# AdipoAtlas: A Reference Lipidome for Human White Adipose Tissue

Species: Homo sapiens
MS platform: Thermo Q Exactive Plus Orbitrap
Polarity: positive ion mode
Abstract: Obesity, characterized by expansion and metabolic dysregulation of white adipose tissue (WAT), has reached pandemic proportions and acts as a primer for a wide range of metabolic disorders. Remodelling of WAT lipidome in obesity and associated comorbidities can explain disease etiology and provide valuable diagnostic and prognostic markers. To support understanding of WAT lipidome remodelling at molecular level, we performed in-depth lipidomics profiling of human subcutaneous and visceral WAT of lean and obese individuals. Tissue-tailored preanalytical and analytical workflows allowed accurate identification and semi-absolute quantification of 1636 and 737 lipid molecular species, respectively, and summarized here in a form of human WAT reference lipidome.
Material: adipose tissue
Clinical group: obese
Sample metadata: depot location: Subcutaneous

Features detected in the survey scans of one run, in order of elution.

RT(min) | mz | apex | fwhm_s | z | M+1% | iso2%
4.74 | 653.427 | 6.6e5 | 2 | 2 | 79 | -
4.74 | 408.251 | 6.3e5 | 3 | 2 | 48 | -
4.74 | 403.739 | 6.3e5 | 2 | - | - | -
4.74 | 201.997 | 6.2e5 | 4 | 1 | 17 | -
4.74 | 235.012 | 6.1e5 | 2 | - | - | -
4.74 | 392.748 | 5.9e5 | 2 | - | - | -
4.74 | 320.958 | 5.6e5 | 3 | - | - | -
4.74 | 300.290 | 5.1e5 | 2 | - | - | -
4.74 | 315.964 | 4.8e5 | 4 | - | - | -
4.77 | 151.098 | 3.3e6 | 8 | - | - | -
4.77 | 537.274 | 6.1e5 | 5 | - | - | -
4.78 | 789.445 | 1.1e6 | 5 | - | - | -
4.78 | 784.490 | 1.0e6 | 2 | - | - | -
4.78 | 868.510 | 5.0e5 | 3 | - | - | -
4.80 | 212.074 | 3.0e6 | 56 | - | - | -
4.80 | 161.082 | 2.2e6 | 4 | 1 | 8 | -
4.80 | 165.077 | 2.1e6 | 5 | 1 | 8 | -
4.80 | 179.093 | 1.5e6 | 8 | - | - | -
4.80 | 175.098 | 1.3e6 | 8 | - | - | -
4.80 | 152.082 | 1.1e6 | 8 | - | - | -
4.80 | 177.077 | 5.9e5 | 8 | - | - | -
4.80 | 173.082 | 5.5e5 | 5 | - | - | -
4.80 | 200.093 | 5.3e5 | 6 | - | - | -
4.80 | 164.101 | 4.8e5 | 5 | - | - | -
4.82 | 175.985 | 3.6e6 | 3 | - | - | -
4.82 | 217.049 | 1.3e6 | 2 | - | - | -
4.82 | 403.739 | 6.9e5 | 5 | - | - | -
4.82 | 236.071 | 5.3e5 | 11 | - | - | -
4.85 | 158.027 | 3.7e6 | 8 | - | - | -
4.85 | 161.082 | 1.9e6 | 3 | - | - | -
4.85 | 873.466 | 1.5e6 | 3 | 1 | 44 | -
4.85 | 889.440 | 6.2e5 | 6 | 1 | 42 | -
4.85 | 805.419 | 5.4e5 | 9 | - | - | -
4.86 | 153.113 | 3.5e6 | 8 | 1 | 8 | -
4.86 | 165.114 | 2.4e6 | 10 | 1 | 10 | -
4.86 | 190.109 | 1.5e6 | 16 | 1 | 12 | -
4.86 | 222.055 | 1.2e6 | 3 | - | - | -
4.86 | 167.093 | 1.2e6 | 19 | - | - | -
4.86 | 177.113 | 1.1e6 | 18 | 1 | 11 | 15
4.86 | 176.093 | 1.1e6 | 10 | - | - | -
4.86 | 204.124 | 9.8e5 | 4 | 1 | 15 | -
4.86 | 158.092 | 8.8e5 | 16 | - | - | -
4.86 | 868.511 | 8.2e5 | 2 | 1 | 47 | -
4.86 | 180.124 | 7.9e5 | 10 | - | - | -
4.86 | 179.129 | 7.8e5 | 4 | - | - | -
4.86 | 217.120 | 7.4e5 | 11 | - | - | -
4.86 | 448.228 | 7.4e5 | 3 | - | - | -
4.86 | 537.274 | 7.2e5 | 2 | - | - | -
4.86 | 155.129 | 7.2e5 | 9 | - | - | -
4.86 | 784.489 | 7.2e5 | 4 | 1 | 40 | -
4.86 | 152.118 | 6.4e5 | 3 | - | - | -
4.86 | 164.093 | 6.3e5 | 16 | - | - | -
4.86 | 206.104 | 5.4e5 | 10 | - | - | -
4.86 | 183.088 | 4.9e5 | 20 | - | - | -
4.86 | 155.093 | 4.8e5 | 11 | - | - | -
4.87 | 199.999 | 3.7e6 | 8 | 1 | 4 | 23
4.87 | 165.051 | 3.6e6 | 4 | 1 | 7 | -
4.87 | 697.453 | 3.1e6 | 3 | 1 | 34 | -
4.87 | 183.062 | 2.6e6 | 10 | - | - | -
4.87 | 584.400 | 2.3e6 | 2 | 1 | 28 | 5
4.87 | 202.994 | 2.0e6 | 10 | 1 | 5 | -
4.87 | 192.124 | 1.8e6 | 10 | 1 | 11 | -
4.87 | 733.481 | 1.4e6 | 2 | - | - | -
4.87 | 361.244 | 1.2e6 | 6 | 1 | 19 | -
4.87 | 167.129 | 1.2e6 | 10 | 1 | 9 | -
4.87 | 193.986 | 1.1e6 | 10 | - | - | -
4.87 | 445.750 | 9.8e5 | 3 | 2 | 47 | -
4.87 | 194.140 | 9.8e5 | 9 | 1 | 10 | -
4.87 | 675.440 | 9.7e5 | 3 | 2 | 65 | -
4.87 | 169.108 | 9.6e5 | 10 | - | - | -
4.87 | 653.427 | 9.0e5 | 8 | 2 | 67 | -
4.87 | 711.468 | 9.0e5 | 3 | 2 | 83 | -
4.87 | 206.140 | 8.5e5 | 9 | - | - | -
4.87 | 158.154 | 7.8e5 | 8 | 1 | 11 | -
4.87 | 297.991 | 7.2e5 | 8 | - | - | -
4.87 | 455.260 | 7.1e5 | 3 | - | - | -
4.87 | 231.135 | 6.0e5 | 10 | - | - | -
4.87 | 208.119 | 5.9e5 | 8 | - | - | -
4.87 | 320.958 | 5.7e5 | 8 | - | - | -
4.87 | 302.196 | 5.7e5 | 8 | - | - | -
4.87 | 166.052 | 5.6e5 | 10 | - | - | -
4.87 | 219.135 | 5.5e5 | 10 | - | - | -
4.87 | 589.356 | 5.2e5 | 3 | 1 | 42 | -
4.87 | 170.129 | 5.0e5 | 8 | - | - | -
4.87 | 191.129 | 4.9e5 | 3 | - | - | -
4.87 | 300.290 | 4.8e5 | 10 | - | - | -
4.88 | 203.995 | 6.5e5 | 11 | - | - | -
4.89 | 175.985 | 3.5e6 | 4 | - | - | -
4.90 | 158.973 | 2.2e6 | 8 | - | - | -
4.90 | 176.023 | 1.5e6 | 7 | - | - | -
4.90 | 177.981 | 1.3e6 | 10 | - | - | -
4.90 | 201.072 | 1.3e6 | 7 | - | - | -
4.90 | 217.050 | 1.1e6 | 7 | - | - | -
4.90 | 161.968 | 7.8e5 | 8 | - | - | -
4.90 | 408.251 | 6.5e5 | 8 | - | - | -
4.90 | 176.983 | 6.0e5 | 7 | - | - | -
4.90 | 162.969 | 6.0e5 | 7 | - | - | -
4.91 | 175.098 | 1.2e6 | 5 | - | - | -
4.91 | 216.124 | 5.4e5 | 6 | - | - | -
4.92 | 165.051 | 3.8e6 | 5 | - | - | -
4.92 | 151.098 | 3.6e6 | 4 | - | - | -
4.92 | 155.154 | 9.0e5 | 6 | - | - | -
4.92 | 184.144 | 5.2e5 | 8 | - | - | -
4.95 | 175.985 | 3.3e6 | 5 | - | - | -
4.95 | 231.116 | 1.7e6 | 4 | - | - | -
4.96 | 399.246 | 1.1e6 | 7 | - | - | -
4.97 | 719.466 | 3.3e6 | 6 | 2 | 80 | -
4.97 | 697.954 | 2.1e6 | 3 | 1 | 17 | -
4.97 | 430.265 | 9.3e5 | 8 | - | - | -
4.97 | 180.978 | 9.1e5 | 8 | - | - | -
4.97 | 733.983 | 8.2e5 | 3 | 2 | 55 | -
4.97 | 333.213 | 7.9e5 | 3 | - | - | -
4.97 | 741.479 | 7.8e5 | 3 | 2 | 85 | -
4.97 | 755.494 | 6.9e5 | 4 | 2 | 67 | -
4.97 | 235.012 | 6.8e5 | 8 | - | - | -
4.97 | 167.048 | 6.6e5 | 10 | - | - | -
4.97 | 315.964 | 5.5e5 | 8 | - | - | -
4.97 | 285.290 | 5.4e5 | 4 | - | - | -
4.97 | 721.944 | 4.9e5 | 4 | 1 | 37 | -
4.97 | 298.347 | 4.9e5 | 3 | - | - | -
4.97 | 151.098 | 3.0e6 | 3 | - | - | -
4.97 | 201.017 | 6.8e5 | 11 | - | - | -
5.01 | 158.973 | 2.3e6 | 9 | - | - | -
5.01 | 177.981 | 1.4e6 | 9 | - | - | -
5.01 | 217.049 | 1.3e6 | 6 | - | - | -
5.01 | 399.246 | 9.1e5 | 4 | 2 | 40 | -
5.01 | 162.969 | 6.8e5 | 7 | - | - | -
5.02 | 697.453 | 2.3e6 | 4 | 2 | 70 | -
5.02 | 186.995 | 2.2e6 | 7 | - | - | -
5.02 | 192.124 | 1.7e6 | 10 | - | - | -
5.02 | 443.272 | 1.4e6 | 3 | 2 | 38 | -
5.02 | 167.129 | 1.3e6 | 10 | - | - | -
5.02 | 193.986 | 1.0e6 | 9 | - | - | -
5.02 | 430.265 | 1.0e6 | 8 | - | - | -
5.02 | 180.978 | 9.6e5 | 6 | - | - | -
5.02 | 333.213 | 9.0e5 | 4 | - | - | -
5.02 | 169.108 | 8.9e5 | 10 | - | - | -
5.02 | 179.129 | 8.1e5 | 10 | - | - | -
5.02 | 161.968 | 7.8e5 | 8 | - | - | -
5.02 | 155.129 | 6.9e5 | 10 | - | - | -
5.02 | 361.244 | 5.1e5 | 3 | - | - | -
5.02 | 236.071 | 5.0e5 | 8 | - | - | -
5.02 | 315.964 | 4.9e5 | 6 | - | - | -
5.02 | 184.144 | 4.8e5 | 8 | - | - | -
5.03 | 158.027 | 2.9e6 | 4 | - | - | -
5.03 | 164.921 | 9.7e5 | 9 | - | - | -
5.03 | 222.005 | 9.4e5 | 12 | - | - | -
5.03 | 202.975 | 8.9e5 | 5 | - | - | -
5.03 | 152.118 | 6.2e5 | 10 | - | - | -
5.03 | 284.972 | 6.1e5 | 9 | - | - | -
5.03 | 202.969 | 5.7e5 | 7 | 1 | 17 | -
5.03 | 702.408 | 5.6e5 | 5 | 2 | 57 | -
5.03 | 298.347 | 5.6e5 | 3 | - | - | -
5.03 | 180.894 | 5.6e5 | 7 | - | - | -
5.03 | 218.949 | 5.5e5 | 4 | - | - | -
5.03 | 724.422 | 5.2e5 | 9 | 2 | 76 | -
5.03 | 747.497 | 4.8e5 | 4 | 2 | 74 | -
5.04 | 176.983 | 4.9e5 | 9 | - | - | -
5.06 | 176.023 | 1.4e6 | 7 | - | - | -
5.08 | 719.466 | 3.4e6 | 3 | 2 | 72 | -
5.08 | 755.494 | 1.1e6 | 5 | 2 | 75 | -
5.08 | 297.991 | 7.7e5 | 6 | - | - | -
5.08 | 711.468 | 5.2e5 | 2 | 2 | 77 | -
5.09 | 165.051 | 3.9e6 | 6 | 1 | 13 | 15
5.09 | 199.999 | 3.4e6 | 6 | - | - | -
5.09 | 175.985 | 3.2e6 | 8 | - | - | -
5.09 | 183.061 | 2.5e6 | 6 | 1 | 13 | -
5.09 | 202.994 | 1.9e6 | 6 | - | - | -
5.09 | 201.072 | 1.3e6 | 6 | - | - | -
5.09 | 733.481 | 1.0e6 | 5 | 2 | 96 | -
5.09 | 210.058 | 8.9e5 | 40 | - | - | -
5.09 | 158.154 | 8.6e5 | 9 | - | - | -
5.09 | 180.124 | 8.4e5 | 10 | - | - | -
5.09 | 203.995 | 7.7e5 | 9 | - | - | -
5.09 | 222.055 | 7.3e5 | 4 | - | - | -
5.09 | 235.012 | 7.3e5 | 6 | - | - | -
5.09 | 231.135 | 6.2e5 | 10 | - | - | -
5.09 | 233.151 | 5.4e5 | 11 | - | - | -
5.09 | 201.017 | 5.4e5 | 8 | - | - | -
5.09 | 408.251 | 5.4e5 | 6 | - | - | -
5.09 | 208.119 | 5.2e5 | 10 | - | - | -
5.09 | 201.997 | 5.1e5 | 6 | - | - | -
5.09 | 183.124 | 4.8e5 | 10 | - | - | -
5.10 | 161.082 | 1.9e6 | 3 | - | - | -
5.10 | 156.077 | 9.5e5 | 7 | - | - | -
5.10 | 202.109 | 8.0e5 | 9 | - | - | -
5.10 | 200.093 | 5.0e5 | 8 | - | - | -
5.11 | 167.093 | 1.1e6 | 10 | - | - | -
5.11 | 154.097 | 9.6e5 | 10 | - | - | -
5.12 | 153.113 | 3.5e6 | 10 | 1 | 8 | -
5.12 | 465.286 | 1.9e6 | 4 | 2 | 53 | -
5.12 | 741.479 | 1.7e6 | 5 | 2 | 74 | -
5.12 | 178.109 | 1.6e6 | 10 | - | - | -
5.12 | 675.440 | 9.1e5 | 5 | 2 | 76 | -
5.12 | 194.140 | 7.8e5 | 10 | - | - | -
5.12 | 206.140 | 7.3e5 | 10 | 1 | 11 | -
5.12 | 219.135 | 5.1e5 | 10 | - | - | -
5.12 | 170.129 | 5.1e5 | 8 | - | - | -
5.15 | 202.109 | 7.8e5 | 3 | - | - | -
5.16 | 423.275 | 2.3e6 | 2 | 2 | 38 | -
